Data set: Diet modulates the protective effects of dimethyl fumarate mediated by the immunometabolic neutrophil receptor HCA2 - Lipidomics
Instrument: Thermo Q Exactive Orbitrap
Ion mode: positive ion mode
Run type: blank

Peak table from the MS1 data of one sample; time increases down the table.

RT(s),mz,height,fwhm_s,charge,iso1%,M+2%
371,716.231,4.7e4,9,1,71,50
371,497.280,4.7e4,9,1,26,-
371,433.330,3.1e4,23,1,23,-
371,553.343,2.2e4,9,1,29,-
374,468.385,1.4e5,8,1,31,6
375,415.281,2.2e4,9,1,29,-
378,511.378,3.3e4,9,1,38,-
378,403.379,3.3e4,9,1,30,-
380,736.635,2.2e4,12,1,48,-
381,1154.757,1.1e5,11,1,77,33
381,1159.711,3.2e4,6,1,67,-
383,786.635,1.2e5,10,1,44,12
384,1228.792,6.0e4,9,1,79,-
384,1233.747,5.5e4,9,1,78,32
384,510.292,2.7e4,7,1,33,30
384,515.247,2.7e4,9,1,32,30
384,1249.720,2.2e4,7,1,64,40
386,850.255,1.4e5,10,1,80,65
387,686.184,1.5e5,9,1,61,47
387,1138.761,1.3e5,9,1,70,31
387,1159.691,1.1e5,9,1,75,41
387,1143.716,1.0e5,9,1,78,33
387,1253.789,3.4e4,9,1,84,40
390,679.452,3.1e4,14,1,44,-
392,626.217,8.0e4,9,1,56,37
392,701.433,3.8e4,14,1,40,-
396,569.452,2.2e4,18,-,-,-
399,717.428,1.1e5,9,1,41,12
399,562.568,3.9e4,9,1,47,-
399,712.472,3.7e4,10,1,46,-
399,695.445,3.0e4,9,1,44,-
399,604.506,2.2e4,12,1,42,-
401,463.319,6.6e4,26,1,25,8
401,436.413,3.0e4,9,1,28,-
401,479.372,3.0e4,9,1,33,-
401,1213.759,3.0e4,9,-,-,-
401,808.616,2.4e4,12,1,42,-
401,414.431,2.3e4,10,1,26,-
402,786.634,1.6e5,12,1,43,9
402,562.484,1.4e5,15,1,37,9
